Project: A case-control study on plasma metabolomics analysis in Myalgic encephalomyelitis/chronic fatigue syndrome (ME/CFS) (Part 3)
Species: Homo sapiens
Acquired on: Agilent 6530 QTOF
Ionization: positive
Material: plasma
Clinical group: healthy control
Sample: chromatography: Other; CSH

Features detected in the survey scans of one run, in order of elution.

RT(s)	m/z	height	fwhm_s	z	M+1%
479	167.149	2.2e3	11	-	-
480	338.092	7.5e3	164	-	-
480	228.108	3.3e3	3	-	-
480	214.092	3.0e3	6	-	-
480	256.819	3.0e3	6	-	-
480	454.227	2.5e3	5	-	-
480	258.099	3.1e3	17	-	-
480	381.283	2.4e3	10	-	-
481	165.112	3.1e3	3	-	-
481	618.617	4.3e3	5	1	63
481	196.865	3.5e3	4	-	-
481	480.392	2.9e3	9	-	-
481	219.205	2.3e3	22	-	-
482	194.117	5.6e3	24	-	-
482	723.732	3.0e3	5	-	-
482	411.185	2.3e3	14	-	-
482	368.423	2.1e3	8	-	-
482	138.124	3.1e3	5	-	-
483	300.287	5.8e3	70	-	-
484	159.032	2.1e3	9	-	-
484	205.186	2.5e3	8	-	-
485	156.116	6.4e3	4	-	-
485	230.143	3.3e3	5	-	-
485	126.108	2.7e3	3	-	-
485	536.914	2.1e3	9	-	-
485	300.148	5.8e3	18	-	-
486	390.281	3.2e3	5	-	-
486	254.243	3.0e3	7	-	-
486	381.283	2.5e3	4	-	-
486	664.458	2.4e3	28	-	-
487	242.226	4.4e3	5	-	-
487	200.075	3.7e3	52	-	-
487	323.194	2.6e3	15	-	-
487	256.821	2.6e3	5	-	-
488	283.263	3.1e3	12	-	-
489	166.102	2.7e3	11	-	-
489	752.561	2.6e3	3	-	-
490	228.105	4.0e3	10	-	-
490	178.121	3.1e3	22	-	-
490	254.240	2.6e3	3	-	-
490	712.677	2.4e3	6	-	-
490	778.634	2.2e3	6	-	-
490	276.197	2.1e3	4	-	-
491	642.602	4.0e3	6	1	54
491	607.564	4.0e3	5	-	-
491	272.266	3.5e3	6	-	-
491	230.140	3.4e3	11	-	-
491	214.088	2.8e3	17	-	-
491	301.288	2.2e3	7	-	-
492	300.290	5.5e3	4	-	-
492	242.227	4.8e3	6	-	-
492	300.149	3.8e3	4	-	-
492	156.116	6.7e3	4	-	-
492	199.174	4.3e3	8	-	-
492	726.695	3.6e3	6	-	-
492	454.236	2.9e3	12	-	-
492	411.184	2.7e3	7	-	-
494	242.121	3.7e3	21	-	-
494	254.244	3.2e3	3	-	-
494	126.106	2.3e3	8	-	-
495	228.103	3.7e3	5	-	-
495	352.250	2.6e3	13	-	-
495	369.348	3.8e3	9	-	-
495	638.646	2.9e3	5	-	-
495	254.823	2.5e3	7	-	-
495	281.164	2.3e3	11	-	-
496	230.138	3.3e3	3	-	-
497	252.226	3.8e3	47	-	-
497	256.819	3.0e3	36	-	-
497	159.031	2.1e3	5	-	-
498	258.096	2.3e3	5	-	-
498	633.637	6.5e3	6	-	-
498	467.245	2.7e3	27	-	-
499	737.746	7.7e3	6	-	-
499	751.761	4.8e3	7	-	-
499	199.170	3.0e3	6	-	-
499	450.355	2.8e3	9	-	-
499	752.567	2.5e3	9	-	-
499	673.622	2.2e3	5	-	-
499	562.955	4.6e3	3	-	-
499	228.109	3.3e3	3	-	-
500	187.060	8.4e3	108	-	-
500	250.987	4.4e3	113	-	-
500	634.643	3.0e3	7	-	-
500	454.231	2.8e3	6	-	-
500	254.825	2.2e3	6	-	-
500	266.244	2.1e3	5	-	-
500	694.680	7.4e3	6	1	50
500	300.146	5.2e3	20	-	-
500	738.749	4.6e3	6	-	-
500	672.626	3.6e3	7	-	-
500	254.242	3.6e3	6	-	-
500	269.250	2.9e3	5	-	-
500	136.067	2.6e3	17	-	-
500	560.946	2.1e3	14	-	-
501	752.760	3.5e3	6	-	-
501	272.261	3.0e3	3	-	-
502	219.203	2.5e3	12	-	-
502	196.864	2.2e3	6	-	-
503	275.275	3.9e3	33	-	-
503	302.142	2.9e3	7	-	-
503	205.189	3.2e3	35	-	-
504	535.431	5.1e3	7	-	-
504	562.952	4.5e3	4	-	-
504	230.143	2.9e3	6	-	-
504	551.933	2.8e3	5	-	-
504	167.151	2.2e3	6	-	-
504	545.929	2.1e3	9	-	-
504	303.307	5.5e3	193	-	-
504	254.240	2.8e3	3	-	-
504	548.934	2.2e3	7	-	-
505	302.145	3.4e3	37	-	-
505	254.822	2.8e3	10	-	-
505	134.100	2.5e3	5	-	-
505	464.373	4.7e3	6	-	-
505	206.090	3.3e3	33	-	-
505	242.123	2.7e3	5	-	-
505	381.285	2.1e3	10	-	-
506	778.626	2.1e3	3	1	67
506	592.954	2.7e3	17	-	-
507	368.421	2.2e3	10	-	-
507	980.278	2.9e3	5	1	89
507	126.105	2.8e3	6	-	-
507	548.924	2.7e3	16	-	-
507	125.987	2.2e3	27	-	-
508	239.149	2.2e3	3	-	-
508	352.247	3.4e3	5	-	-
508	551.925	3.4e3	9	1	39
509	254.244	2.9e3	9	-	-
509	748.040	2.6e3	29	-	-
509	752.570	2.3e3	6	-	-
509	352.108	4.2e3	60	-	-
509	283.264	3.1e3	6	-	-
509	454.234	2.8e3	5	-	-
510	214.089	3.2e3	5	-	-
510	196.863	2.6e3	11	-	-
510	198.181	2.1e3	4	-	-
510	435.320	5.7e3	150	-	-
510	258.099	3.5e3	11	-	-
510	242.119	3.3e3	8	-	-
510	238.214	3.2e3	3	-	-
510	381.289	2.7e3	5	-	-
510	198.860	2.4e3	12	-	-
511	664.659	6.3e3	5	-	-
511	165.114	3.1e3	13	-	-
511	523.881	2.8e3	56	-	-
511	151.094	2.3e3	8	-	-
512	272.265	3.1e3	10	-	-
512	276.201	2.1e3	3	-	-
513	652.660	6.1e3	6	1	48
513	665.658	2.5e3	7	-	-
513	151.100	2.3e3	4	-	-
514	283.261	3.5e3	19	-	-
514	464.375	3.4e3	4	-	-
515	239.151	2.5e3	4	-	-
515	159.033	2.1e3	7	-	-
515	300.149	4.7e3	6	-	-
515	136.064	3.2e3	12	-	-
515	454.231	2.7e3	20	-	-
516	140.903	2.5e3	5	-	-
516	778.642	2.2e3	3	-	-
516	551.931	3.0e3	2	-	-
517	254.240	2.9e3	5	-	-
517	165.112	2.5e3	7	-	-
518	344.231	2.5e3	9	-	-
518	123.087	2.3e3	4	-	-
519	269.248	3.6e3	18	-	-
519	254.821	3.4e3	4	-	-
520	153.137	4.6e3	56	-	-
520	194.118	5.8e3	55	-	-
520	242.123	4.1e3	12	-	-
520	464.380	3.2e3	14	-	-
520	450.355	2.8e3	12	1	48
520	178.119	2.6e3	4	-	-
520	198.861	2.4e3	12	-	-
520	323.194	2.3e3	7	-	-
520	166.097	2.3e3	5	-	-
521	228.105	4.0e3	18	-	-
521	236.167	6.0e3	32	-	-
521	752.562	3.0e3	15	-	-
521	254.243	2.5e3	6	-	-
521	467.240	2.3e3	11	-	-
521	545.932	2.2e3	12	-	-
522	228.108	3.3e3	6	-	-
522	168.121	2.4e3	2	-	-
522	300.285	4.4e3	4	-	-
523	464.375	3.6e3	51	-	-
523	301.288	2.5e3	13	-	-
523	436.333	2.4e3	4	-	-
523	242.224	5.5e3	32	-	-
523	252.229	3.2e3	3	-	-
523	206.087	2.8e3	2	-	-
524	751.573	7.2e3	5	-	-
524	242.120	3.8e3	3	-	-
524	230.138	3.5e3	23	-	-
524	205.188	2.8e3	18	-	-
525	197.177	8.4e3	187	-	-
525	134.099	2.9e3	29	-	-
525	283.260	2.7e3	5	-	-
525	393.291	2.6e3	10	-	-
525	217.103	2.1e3	6	-	-
526	272.265	2.7e3	4	-	-
526	381.286	2.6e3	23	-	-
526	411.178	2.2e3	5	-	-
526	125.985	2.1e3	14	-	-
527	352.247	3.6e3	41	-	-
527	196.865	2.7e3	3	-	-
527	548.927	2.4e3	23	-	-
527	238.210	4.3e3	10	-	-
527	254.241	2.8e3	4	-	-
527	198.180	2.2e3	13	-	-
528	151.096	2.7e3	18	-	-
528	159.030	2.5e3	8	-	-
528	166.099	2.3e3	3	-	-
530	242.225	4.7e3	6	-	-
530	281.166	2.4e3	12	-	-
531	206.091	4.1e3	8	-	-
531	606.974	3.4e3	33	-	-
531	302.142	2.9e3	11	-	-
531	283.260	3.0e3	6	-	-
532	559.949	3.9e3	43	-	-
532	258.097	3.9e3	14	-	-
532	256.247	2.1e3	4	-	-
533	230.142	4.2e3	5	-	-
533	302.148	3.6e3	2	-	-
533	254.241	3.4e3	12	-	-
533	1055.298	2.5e3	4	1	84
534	136.065	2.3e3	4	-	-
534	206.088	4.9e3	3	-	-
534	480.393	3.5e3	33	-	-
534	1054.299	2.2e3	4	-	-
535	323.194	2.5e3	4	-	-
535	228.108	3.1e3	4	-	-
535	269.249	3.5e3	2	-	-
535	352.253	3.1e3	9	-	-
535	151.098	2.3e3	4	-	-
536	258.101	3.6e3	10	-	-
536	533.906	2.7e3	59	-	-
536	752.562	2.7e3	6	-	-
536	766.582	2.3e3	6	-	-
537	413.266	4.6e3	86	-	-
537	566.943	2.7e3	19	-	-
537	126.105	2.6e3	12	-	-
537	426.200	8.3e3	171	-	-
537	300.146	5.6e3	24	-	-
537	238.210	4.0e3	8	-	-
538	390.281	2.8e3	4	-	-
538	523.879	2.3e3	20	-	-
539	242.121	3.6e3	22	-	-
539	323.196	2.3e3	14	-	-
539	252.226	3.3e3	5	-	-
539	893.738	3.1e3	11	-	-
539	165.113	2.5e3	19	-	-
540	195.124	3.0e3	4	-	-
540	136.068	2.3e3	9	-	-
540	198.862	3.0e3	21	-	-
540	200.074	2.8e3	14	-	-
541	238.208	3.0e3	3	-	-
541	236.167	6.1e3	68	-	-
541	134.103	2.1e3	5	-	-
542	300.151	4.2e3	8	-	-
542	199.173	3.6e3	12	-	-
542	924.017	2.4e3	18	-	-
542	255.235	7.6e3	89	-	-
542	390.287	3.6e3	4	-	-
543	205.188	3.3e3	23	-	-
543	738.606	2.8e3	5	-	-
543	252.229	3.7e3	4	-	-
543	272.267	2.7e3	5	-	-
543	548.931	2.6e3	16	-	-
543	450.357	2.5e3	20	-	-
543	178.119	2.1e3	5	-	-
544	942.753	3.5e3	8	1	76
544	230.139	3.2e3	14	-	-
544	548.921	2.3e3	4	-	-
544	920.760	2.2e3	7	-	-
544	411.183	2.6e3	23	-	-
545	778.644	2.5e3	4	-	-
545	764.582	6.5e3	6	1	73
545	254.822	2.9e3	18	-	-
545	790.692	2.2e3	7	-	-
546	135.084	7.6e3	136	-	-
546	228.106	4.9e3	27	-	-
546	550.628	3.4e3	25	-	-
546	381.283	2.8e3	6	-	-
547	267.254	6.7e3	136	-	-
547	300.145	5.1e3	9	-	-
547	238.209	3.4e3	10	-	-
547	736.597	2.1e3	11	-	-
547	188.054	5.1e3	3	-	-
548	390.284	4.4e3	43	-	-
548	559.947	3.7e3	4	-	-
548	283.262	3.4e3	12	-	-
548	607.973	2.2e3	3	-	-
548	194.117	4.8e3	30	-	-
548	480.395	3.5e3	30	-	-
548	785.686	2.2e3	6	-	-
549	816.706	5.7e3	6	1	62
549	741.613	2.6e3	13	1	56
549	436.328	2.1e3	15	-	-
550	920.764	2.3e3	3	-	-
550	559.950	3.3e3	15	-	-
551	254.239	3.1e3	9	-	-
551	151.098	2.6e3	6	-	-
551	272.266	2.4e3	3	-	-
551	276.196	3.1e3	5	-	-
552	798.694	4.2e3	11	1	68
553	714.603	7.8e3	11	1	60
553	369.351	4.5e3	11	-	-
553	252.224	2.8e3	2	-	-
553	134.101	2.5e3	3	-	-
553	866.724	2.2e3	15	-	-
554	300.289	5.3e3	14	-	-
554	464.371	3.4e3	6	-	-
554	752.558	2.2e3	10	-	-
555	592.952	3.2e3	5	-	-
555	239.148	2.4e3	3	-	-
555	562.950	5.5e3	59	-	-
555	784.678	3.7e3	10	-	-
555	258.097	3.2e3	7	-	-
555	778.633	2.9e3	23	-	-
556	968.770	4.1e3	7	-	-
556	136.064	2.9e3	4	-	-
557	135.084	6.5e3	73	-	-
557	381.280	2.6e3	4	-	-
557	926.816	2.6e3	4	1	66
557	969.772	2.8e3	6	1	57
557	214.092	2.2e3	4	-	-
558	892.740	8.7e3	6	-	-
558	195.123	4.2e3	12	-	-
558	912.795	3.7e3	6	-	-
558	230.138	3.6e3	6	-	-
558	520.884	3.0e3	9	-	-
558	1130.309	2.5e3	3	1	60
558	300.147	5.1e3	32	-	-
559	165.117	2.4e3	4	-	-
559	256.242	2.1e3	12	-	-
559	893.741	4.7e3	10	-	-
559	198.180	2.2e3	8	-	-
560	136.069	3.2e3	14	-	-
561	300.286	4.8e3	5	-	-
561	778.650	2.8e3	3	-	-
561	301.293	2.4e3	12	-	-
561	873.698	2.3e3	16	-	-
561	545.933	2.3e3	25	-	-
561	436.331	2.2e3	3	-	-
561	159.026	2.8e3	5	-	-
562	938.814	5.2e3	14	1	67
562	870.744	4.9e3	10	-	-
562	953.834	4.1e3	14	1	32
562	242.121	3.9e3	16	-	-
562	206.092	2.9e3	9	-	-
562	393.293	2.2e3	5	-	-
562	302.145	3.3e3	16	-	-
562	924.777	2.9e3	8	-	-
562	254.243	2.8e3	11	-	-
562	200.076	2.6e3	3	-	-
562	663.450	2.6e3	7	-	-
562	988.830	2.4e3	11	-	-
563	899.714	4.2e3	7	-	-
563	921.761	4.0e3	8	-	-
563	913.783	2.2e3	8	1	67
564	978.845	6.8e3	7	1	77
564	952.824	5.6e3	11	-	-
564	936.792	3.0e3	7	1	79
564	900.716	2.9e3	7	-	-
564	214.088	2.5e3	5	-	-
564	885.677	2.3e3	7	-	-
564	166.099	2.2e3	7	-	-
564	1002.844	2.1e3	10	1	75
565	592.953	3.2e3	15	-	-
565	381.281	3.0e3	8	-	-
565	989.833	2.6e3	10	-	-
565	134.099	2.4e3	23	-	-
565	907.729	6.2e3	6	1	85
565	863.692	5.9e3	6	1	70
565	195.125	4.7e3	9	-	-
565	413.267	4.7e3	9	-	-
565	752.568	3.1e3	18	-	-
565	939.814	2.9e3	10	-	-
566	198.861	3.2e3	5	-	-
566	1028.860	3.2e3	6	1	71
566	283.262	3.1e3	15	-	-
566	242.127	2.6e3	4	-	-
566	300.192	2.2e3	8	-	-
566	242.224	5.3e3	52	-	-
566	1014.845	3.3e3	7	1	101
566	909.741	2.5e3	5	-	-
566	151.097	2.4e3	6	-	-
567	551.927	3.9e3	39	-	-
567	200.074	3.4e3	2	-	-
567	283.263	3.1e3	39	-	-
567	566.941	3.0e3	6	-	-
567	949.752	2.6e3	4	-	-
567	269.250	3.4e3	11	-	-
568	523.880	2.7e3	14	-	-
568	195.221	2.5e3	11	-	-
568	238.211	3.9e3	20	-	-
568	198.181	2.2e3	5	-	-
568	994.789	2.2e3	7	1	82
